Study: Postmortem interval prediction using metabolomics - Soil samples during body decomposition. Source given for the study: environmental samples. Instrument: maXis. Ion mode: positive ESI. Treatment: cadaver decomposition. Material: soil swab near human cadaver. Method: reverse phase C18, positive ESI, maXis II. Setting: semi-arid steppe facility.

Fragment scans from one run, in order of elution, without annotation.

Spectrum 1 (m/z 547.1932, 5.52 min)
200.078 3
233.077 11
233.107 3
337.102 100
338.106 27
339.108 4
351.704 3
545.173 6
545.288 3
545.334 5

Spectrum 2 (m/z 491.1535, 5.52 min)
105.030 38
135.117 24
149.063 79
160.988 27
179.002 40
275.175 28
285.065 39
373.283 24
475.070 32
475.112 100

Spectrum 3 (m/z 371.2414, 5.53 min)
93.070 8
97.102 9
105.030 16
127.112 15
163.069 9
171.100 17
189.104 22
227.061 9
369.238 10
371.239 100

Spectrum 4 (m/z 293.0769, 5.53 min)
165.110 49
177.165 81
196.065 66
205.161 51
239.141 53
251.117 70
265.223 74
277.219 100
291.161 74
291.188 69

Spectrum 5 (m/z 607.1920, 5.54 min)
227.124 5
267.168 5
337.102 100
337.229 12
338.107 37
338.240 6
339.098 6
340.214 5
367.134 8
605.395 10

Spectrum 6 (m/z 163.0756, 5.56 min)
105.034 100
106.038 87
107.731 26

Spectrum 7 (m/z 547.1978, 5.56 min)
233.069 18
235.099 4
337.103 100
337.242 4
338.105 20
338.254 4
339.242 4
529.300 3
545.274 6
545.335 5

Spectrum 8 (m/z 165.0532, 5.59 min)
107.076 20
165.054 100

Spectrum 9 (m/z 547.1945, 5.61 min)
149.060 2
233.077 18
337.009 3
337.104 100
338.107 14
339.104 3
406.107 2
545.172 4
545.269 2
545.314 6

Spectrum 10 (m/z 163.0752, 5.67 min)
88.012 10
105.021 15
105.036 48
106.034 3
107.083 16
163.079 100

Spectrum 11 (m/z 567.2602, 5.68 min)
95.052 7
166.080 6
205.122 8
270.169 6
279.238 8
337.100 100
338.104 15
564.372 6
565.302 10
567.259 6

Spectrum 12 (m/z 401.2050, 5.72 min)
105.031 7
173.123 10
181.127 11
197.016 7
209.115 7
227.122 10
289.131 7
333.123 8
399.301 17
401.202 100

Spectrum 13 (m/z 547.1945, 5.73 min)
209.191 3
233.078 18
234.071 4
261.071 3
333.197 4
336.998 5
337.102 100
338.103 25
339.107 6
545.167 11

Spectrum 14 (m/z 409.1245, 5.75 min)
97.102 60
167.027 41
181.103 52
223.115 43
252.190 43
295.245 53
402.074 42
407.154 77
407.202 83
407.264 100

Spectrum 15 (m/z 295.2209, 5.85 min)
110.106 23
179.135 46
179.172 25
181.124 33
209.155 45
219.215 23
237.229 30
277.214 100
293.200 30
293.219 39

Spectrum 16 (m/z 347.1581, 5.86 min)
83.082 4
163.048 4
203.057 4
235.027 15
257.148 5
281.249 4
291.092 15
345.177 18
345.212 5
347.157 100

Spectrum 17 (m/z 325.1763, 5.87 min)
93.069 9
98.984 19
111.078 9
139.985 10
156.992 54
179.140 10
213.050 100
267.114 10
269.117 67
307.261 12

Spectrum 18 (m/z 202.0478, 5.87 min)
174.051 5
202.045 100

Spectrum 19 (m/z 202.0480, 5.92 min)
156.107 10
160.098 6
202.047 100

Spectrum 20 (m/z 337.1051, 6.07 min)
113.098 5
151.095 5
151.148 7
153.084 6
178.115 4
254.974 6
263.225 5
273.255 6
335.223 20
337.110 100

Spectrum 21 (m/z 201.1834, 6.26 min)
89.041 6
89.063 4
95.083 9
97.105 4
101.058 5
103.077 6
104.057 6
109.107 5
183.170 4
201.181 100

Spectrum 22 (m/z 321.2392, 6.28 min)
113.054 10
151.092 12
189.129 10
211.074 10
243.063 14
263.232 15
305.216 11
319.218 46
319.270 13
321.238 100

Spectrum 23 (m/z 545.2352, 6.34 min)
105.036 7
149.059 41
163.075 100
164.066 6
193.086 22
194.087 5
221.109 5
307.117 10
337.102 26
365.155 22

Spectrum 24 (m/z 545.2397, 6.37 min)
149.059 63
163.075 100
164.073 18
193.082 23
221.110 13
233.070 12
307.117 25
337.100 57
338.112 14
365.157 10

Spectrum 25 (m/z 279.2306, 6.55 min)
83.050 72
97.095 62
99.085 75
109.096 74
137.127 100
149.022 57
173.129 53
196.133 56
223.209 56
251.228 52

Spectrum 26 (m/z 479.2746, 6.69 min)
191.008 14
193.063 12
219.004 100
275.065 13
293.077 13
349.137 33
405.201 32
423.212 10
465.387 12
479.274 84

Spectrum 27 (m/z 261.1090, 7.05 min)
115.118 3
217.178 3
243.118 2
261.108 100

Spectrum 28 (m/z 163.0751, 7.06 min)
105.033 27
163.076 100

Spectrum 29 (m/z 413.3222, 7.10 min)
95.050 3
141.133 3
155.093 4
171.116 6
213.162 4
216.193 4
395.365 4
411.306 7
411.359 17
413.319 100

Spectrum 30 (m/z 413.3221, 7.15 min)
89.064 2
157.094 2
193.196 2
372.159 2
393.347 5
397.344 4
411.271 2
411.303 4
411.354 13
413.321 100

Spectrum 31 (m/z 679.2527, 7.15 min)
337.103 44
338.102 9
339.113 3
365.028 3
365.135 100
366.135 22
367.136 5
677.379 3
677.479 7

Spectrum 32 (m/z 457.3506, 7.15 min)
135.115 5
172.109 5
225.073 7
297.246 6
325.291 10
425.342 6
438.349 5
439.341 5
455.323 7
457.345 100

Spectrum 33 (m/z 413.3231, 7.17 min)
115.071 38
125.122 49
134.877 44
163.041 37
207.202 41
211.122 45
227.174 48
395.275 62
411.294 100
411.365 65

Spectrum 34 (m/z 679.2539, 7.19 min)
337.013 2
337.032 2
337.105 37
338.020 2
338.108 8
365.135 100
366.138 21
676.494 2
677.315 3
677.485 53

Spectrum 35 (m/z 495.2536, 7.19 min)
109.058 5
211.110 5
283.173 6
327.064 7
383.134 13
439.151 10
439.195 17
493.284 14
493.322 15
495.257 100

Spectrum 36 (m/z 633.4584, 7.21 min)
262.109 2
319.230 2
333.235 2
337.113 2
479.251 2
480.262 2
593.449 2
631.384 3
631.441 3
633.452 100

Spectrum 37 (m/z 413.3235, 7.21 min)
159.112 6
173.134 9
189.111 7
211.067 7
393.313 8
395.336 10
395.368 16
397.263 7
411.369 19
413.326 100

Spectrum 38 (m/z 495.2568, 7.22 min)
107.078 11
359.223 8
383.130 14
439.193 19
457.381 8
461.356 9
478.322 9
493.261 14
493.326 72
495.257 100

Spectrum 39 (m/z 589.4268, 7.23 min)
159.101 2
393.315 2
411.364 27
412.360 5
412.397 2
429.367 4
586.464 2
587.305 2
587.416 2
589.424 100

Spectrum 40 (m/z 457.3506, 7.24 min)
217.152 9
271.148 9
421.335 13
437.350 10
439.348 9
439.364 10
440.353 9
455.285 16
455.348 100
457.347 54

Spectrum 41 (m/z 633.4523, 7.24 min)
188.102 4
307.268 4
337.106 4
464.344 4
616.410 4
630.470 4
631.318 9
631.366 7
631.420 20
633.455 100

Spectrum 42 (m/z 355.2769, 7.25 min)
97.058 85
98.105 93
159.119 91
169.155 85
207.146 80
212.203 100
247.243 79
265.257 81
281.258 80
313.291 80

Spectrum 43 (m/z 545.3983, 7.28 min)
149.048 2
183.100 2
211.114 2
226.194 2
233.077 3
272.173 2
337.105 15
338.095 4
543.383 2
545.402 100

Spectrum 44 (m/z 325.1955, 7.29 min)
124.118 79
137.009 88
157.126 84
167.150 81
223.113 68
260.933 100
265.251 65
280.268 73
283.244 71
323.226 93

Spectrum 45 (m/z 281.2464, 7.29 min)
99.071 29
113.103 33
135.096 30
165.135 50
171.129 36
175.144 75
177.164 35
197.131 30
245.230 84
263.241 100

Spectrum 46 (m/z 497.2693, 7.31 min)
337.110 8
385.149 13
441.211 32
442.214 18
479.341 10
479.388 11
480.404 7
495.140 8
495.247 46
497.272 100

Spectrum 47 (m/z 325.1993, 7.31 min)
91.058 11
149.140 8
171.144 7
183.102 8
213.163 6
227.189 11
241.213 6
289.281 14
307.286 18
325.196 100

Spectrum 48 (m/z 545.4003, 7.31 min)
195.035 10
215.172 10
233.031 9
233.079 12
234.083 8
307.139 8
336.933 8
337.101 63
543.360 8
545.404 100

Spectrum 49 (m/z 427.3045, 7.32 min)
163.105 10
167.118 9
232.185 10
245.190 9
265.267 9
287.209 15
391.338 9
407.295 10
409.301 11
427.300 100

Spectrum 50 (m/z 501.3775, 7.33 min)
183.101 79
241.036 72
243.128 65
257.259 80
298.094 76
299.245 100
311.251 65
499.292 82
499.314 66
499.365 81

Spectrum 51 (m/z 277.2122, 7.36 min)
93.071 23
147.104 11
207.141 16
221.110 6
250.166 26
277.209 100

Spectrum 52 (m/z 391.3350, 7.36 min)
118.087 31
151.108 26
209.137 28
211.125 28
233.074 31
249.159 27
285.272 50
329.287 33
377.237 25
391.334 100

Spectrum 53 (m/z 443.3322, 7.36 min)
183.112 21
233.081 25
259.038 18
345.170 24
385.330 20
389.160 18
424.408 18
425.337 19
441.305 38
443.334 100

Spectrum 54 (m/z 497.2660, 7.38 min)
189.109 6
247.160 8
277.213 20
295.194 4
295.233 19
296.195 5
305.252 5
441.194 10
495.259 22
497.265 100

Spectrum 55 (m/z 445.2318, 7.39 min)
161.087 21
179.062 21
191.106 20
223.060 20
233.070 25
371.164 21
399.377 21
443.268 24
443.334 100
445.227 75

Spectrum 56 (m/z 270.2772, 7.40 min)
102.078 6
102.094 8
134.067 6
171.144 4
173.132 5
177.169 5
233.229 5
252.226 7
254.137 7
270.278 100

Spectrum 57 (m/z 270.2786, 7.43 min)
93.070 50
115.115 41
135.121 37
187.160 35
188.107 37
213.155 46
233.189 36
233.220 78
251.238 100
254.248 41

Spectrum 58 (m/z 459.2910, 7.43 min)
127.040 19
199.022 100
217.032 49
255.085 18
273.094 66
329.157 52
330.166 19
385.214 40
386.224 17
457.356 20

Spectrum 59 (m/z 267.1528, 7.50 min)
97.101 14
119.084 21
207.205 13
209.123 18
211.881 12
248.172 11
250.190 13
251.161 14
251.234 12
267.149 100

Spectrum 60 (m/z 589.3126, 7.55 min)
117.088 28
175.139 50
233.172 25
262.133 23
309.153 15
319.181 15
397.214 43
587.316 27
587.401 84
589.313 100

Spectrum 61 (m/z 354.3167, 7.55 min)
191.098 36
219.209 37
251.239 39
255.137 34
279.264 31
281.111 39
315.243 35
321.246 32
331.303 100
352.133 35

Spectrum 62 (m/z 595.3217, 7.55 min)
99.011 24
180.984 100
295.223 28
349.179 25
465.182 25
521.249 26
540.262 22
580.346 18
593.376 23
595.329 98

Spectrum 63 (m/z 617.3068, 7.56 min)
195.049 3
259.032 6
269.136 17
315.095 17
331.095 3
333.109 4
389.170 8
561.232 7
615.396 4
617.304 100

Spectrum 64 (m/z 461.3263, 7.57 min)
85.097 50
109.102 65
199.024 58
405.355 52
423.281 62
427.349 66
443.300 98
445.367 94
459.344 100
461.330 78

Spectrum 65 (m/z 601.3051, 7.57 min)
117.086 9
175.136 12
179.065 10
259.033 16
315.100 12
365.125 10
443.173 9
545.246 10
599.345 8
601.312 100

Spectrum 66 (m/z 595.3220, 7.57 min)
99.006 79
180.987 100
237.036 21
278.988 31
293.115 29
413.387 25
465.183 51
521.238 30
539.262 30
592.433 23

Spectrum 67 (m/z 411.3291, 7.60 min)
85.062 19
95.080 19
127.151 20
203.180 18
267.180 20
301.218 26
315.230 19
383.362 22
409.310 24
411.323 100

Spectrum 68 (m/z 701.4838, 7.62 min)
133.084 2
163.078 2
338.090 2
365.029 2
389.105 2
394.322 2
420.238 2
439.126 2
699.463 2
701.478 100

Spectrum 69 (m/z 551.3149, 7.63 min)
371.103 2
449.199 2
449.235 3
451.267 2
477.242 8
478.256 2
495.255 3
549.293 6
549.414 2
551.319 100

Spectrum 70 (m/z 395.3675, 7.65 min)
133.101 89
141.141 48
199.149 47
201.166 81
217.188 58
254.153 55
261.257 50
269.218 50
337.103 73
393.336 100

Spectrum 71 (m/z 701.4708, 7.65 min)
125.096 6
177.133 6
187.028 5
257.040 7
257.170 5
311.269 6
365.140 8
407.204 8
419.196 5
701.476 100

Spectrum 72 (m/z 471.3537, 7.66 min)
133.086 48
157.088 38
163.144 45
189.138 42
217.162 41
261.219 38
357.244 43
433.370 48
453.323 100
469.310 64

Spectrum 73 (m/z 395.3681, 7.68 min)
99.083 13
123.120 11
125.097 16
203.002 11
235.162 11
241.200 12
295.123 12
337.123 12
393.305 13
395.368 100

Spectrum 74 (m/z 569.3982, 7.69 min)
248.245 5
265.252 14
266.249 10
283.262 12
284.223 5
284.264 16
384.210 4
567.318 5
567.366 6
569.395 100

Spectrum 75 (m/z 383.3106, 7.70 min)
95.087 100
137.132 53
142.972 55
161.134 59
169.001 47
207.216 53
338.347 72
381.067 50
381.132 100
381.296 66

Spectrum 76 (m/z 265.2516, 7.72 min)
91.055 8
95.088 11
97.103 10
111.092 9
135.109 9
136.119 8
195.181 8
247.251 14
248.240 14
265.249 100

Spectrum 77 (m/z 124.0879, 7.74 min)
86.805 13
124.087 100

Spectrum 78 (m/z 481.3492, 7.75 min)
95.088 10
105.036 9
137.092 10
189.107 10
225.119 13
449.371 10
465.367 11
479.339 15
479.378 13
481.354 100

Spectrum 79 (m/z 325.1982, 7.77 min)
153.117 12
198.179 10
213.160 12
237.237 12
248.255 16
265.246 42
266.238 16
284.269 36
323.179 17
325.195 100

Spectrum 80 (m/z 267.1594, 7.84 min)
122.104 93
173.090 100
227.179 59
249.140 91

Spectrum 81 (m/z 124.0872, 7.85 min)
94.072 12
124.087 100

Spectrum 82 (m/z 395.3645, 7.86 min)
159.115 16
160.095 9
160.116 14
175.146 10
191.175 14
213.164 15
215.183 12
255.202 11
393.326 9
395.366 100

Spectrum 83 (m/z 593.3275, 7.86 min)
99.082 6
131.080 6
293.179 8
296.230 9
411.360 12
481.200 11
537.265 17
538.281 6
591.322 8
593.327 100

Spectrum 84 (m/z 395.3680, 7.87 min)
117.076 8
159.104 15
160.115 7
175.127 7
175.157 9
190.175 8
199.152 9
201.153 9
233.230 8
395.369 100

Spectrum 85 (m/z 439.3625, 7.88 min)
95.089 18
96.084 17
105.073 22
229.158 32
231.213 24
239.169 18
403.350 19
421.348 31
437.339 26
439.359 100

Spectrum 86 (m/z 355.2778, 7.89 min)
95.085 9
115.053 10
121.069 11
207.210 10
242.218 10
261.262 12
311.174 13
331.300 20
335.335 13
355.283 100

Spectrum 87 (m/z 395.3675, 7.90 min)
95.085 17
107.084 17
147.116 16
157.094 17
159.108 28
255.212 19
283.218 19
337.086 16
393.351 23
395.372 100

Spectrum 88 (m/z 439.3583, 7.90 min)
109.069 49
110.091 50
137.135 51
140.117 62
229.157 60
420.343 53
421.345 100
422.349 48
437.298 48
437.343 63

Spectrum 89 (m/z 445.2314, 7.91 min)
150.104 19
231.182 19
233.078 25
265.201 25
325.264 20
409.350 20
426.350 31
427.366 32
443.330 72
445.235 100

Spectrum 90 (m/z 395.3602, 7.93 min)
111.117 59
157.091 36
159.124 44
177.170 36
195.072 39
213.165 33
214.154 44
289.281 68
393.331 61
393.364 100

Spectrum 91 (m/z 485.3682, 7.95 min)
99.082 9
125.010 9
225.050 9
241.192 10
275.126 10
313.269 10
366.302 10
483.316 19
483.348 29
485.370 100

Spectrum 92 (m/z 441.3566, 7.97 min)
159.093 10
191.183 14
231.169 11
231.209 16
421.347 14
425.333 46
426.333 22
439.323 13
439.361 37
441.357 100

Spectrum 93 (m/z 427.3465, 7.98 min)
95.087 38
171.028 34
187.148 38
191.182 31
409.347 28
411.370 28
425.308 36
425.340 32
425.379 52
427.346 100

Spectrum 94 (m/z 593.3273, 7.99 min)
129.090 6
257.025 11
301.238 6
411.328 6
411.360 7
537.260 15
551.317 6
555.404 7
591.462 9
593.325 100

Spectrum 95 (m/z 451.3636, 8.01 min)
175.143 61
187.146 61
189.161 95
201.160 86
203.180 100
239.175 54
254.151 58
391.342 91
392.340 51
449.311 55

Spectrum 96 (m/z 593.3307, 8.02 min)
99.044 39
165.011 30
229.207 28
293.201 30
295.227 30
537.269 29
551.379 28
554.383 27
591.405 54
593.330 100

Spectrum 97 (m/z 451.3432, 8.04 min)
133.097 13
187.144 24
189.164 25
201.165 40
203.180 45
261.186 17
349.202 12
391.323 14
449.327 30
451.348 100

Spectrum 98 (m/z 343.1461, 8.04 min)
95.071 7
105.036 8
153.164 8
163.072 100
164.076 16
207.144 7
282.256 7
283.241 8
341.043 10
341.305 7

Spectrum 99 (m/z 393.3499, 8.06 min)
137.130 25
145.101 27
147.121 28
149.132 33
157.101 25
159.118 31
173.134 31
225.163 25
227.183 23
393.348 100

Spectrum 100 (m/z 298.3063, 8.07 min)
102.088 8
113.116 17
119.089 8
153.098 10
163.071 19
169.120 13
199.161 13
239.236 12
279.257 12
298.304 100

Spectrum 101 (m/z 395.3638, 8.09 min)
96.985 9
109.088 10
133.100 20
137.124 9
159.117 16
161.118 10
173.117 9
393.314 13
393.350 17
395.367 100

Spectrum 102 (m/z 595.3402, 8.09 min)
121.105 8
169.050 7
257.018 7
263.171 7
297.245 7
311.297 8
452.342 7
575.386 8
593.389 7
595.334 100

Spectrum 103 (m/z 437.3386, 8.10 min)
161.100 10
177.157 16
225.157 10
226.154 16
311.242 9
372.201 10
419.312 9
421.366 18
435.303 12
437.342 100

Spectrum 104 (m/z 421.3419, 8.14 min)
159.108 61
163.147 81
165.119 61
180.984 99
207.120 60
244.208 69
269.179 59
269.230 100
270.218 58
311.232 59

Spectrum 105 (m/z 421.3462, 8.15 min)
137.126 17
175.165 19
180.988 14
229.166 14
270.229 16
293.117 13
315.294 13
367.176 17
419.345 14
421.343 100

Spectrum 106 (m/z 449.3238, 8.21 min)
173.137 19
179.114 28
190.162 15
195.131 14
203.176 22
217.180 19
246.166 14
250.213 14
447.322 40
449.321 100

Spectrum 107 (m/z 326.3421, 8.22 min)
97.099 12
141.130 11
163.048 10
228.176 8
244.083 9
257.261 9
270.135 13
306.137 13
307.233 9
326.345 100

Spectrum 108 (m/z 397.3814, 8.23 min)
95.087 19
121.087 20
135.114 18
151.152 16
161.131 18
175.147 21
189.163 19
203.183 21
279.260 15
397.377 100

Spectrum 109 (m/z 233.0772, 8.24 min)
113.062 14
233.081 100

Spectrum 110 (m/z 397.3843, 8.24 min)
134.102 11
145.102 12
160.121 11
161.123 18
243.210 20
257.170 13
261.264 11
273.249 10
378.249 10
397.386 100

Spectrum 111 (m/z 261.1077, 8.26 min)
261.113 100

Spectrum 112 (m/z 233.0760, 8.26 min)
159.112 100

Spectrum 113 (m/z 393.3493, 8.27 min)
83.089 41
139.145 29
197.135 19
199.122 14
211.136 18
253.253 17
281.287 16
311.264 16
373.291 17
393.348 100

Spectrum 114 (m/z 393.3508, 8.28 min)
83.089 47
139.148 30
140.158 22
157.101 35
159.117 36
253.194 50
295.248 42
309.259 38
377.308 27
393.346 100

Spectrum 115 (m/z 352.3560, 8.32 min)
88.108 10
135.115 9
184.149 8
184.893 8
211.144 8
233.228 7
303.856 10
313.323 7
335.206 8
352.359 100

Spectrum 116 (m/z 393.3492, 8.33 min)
157.103 43
158.108 22
173.117 24
198.143 22
217.205 23
237.148 25
310.251 30
354.211 22
391.273 30
393.350 100

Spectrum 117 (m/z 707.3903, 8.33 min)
101.096 29
115.071 29
117.092 33
157.117 33
175.132 33
195.137 21
291.213 27
365.132 22
651.321 20
707.394 100

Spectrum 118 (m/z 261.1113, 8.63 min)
183.141 10
261.109 100
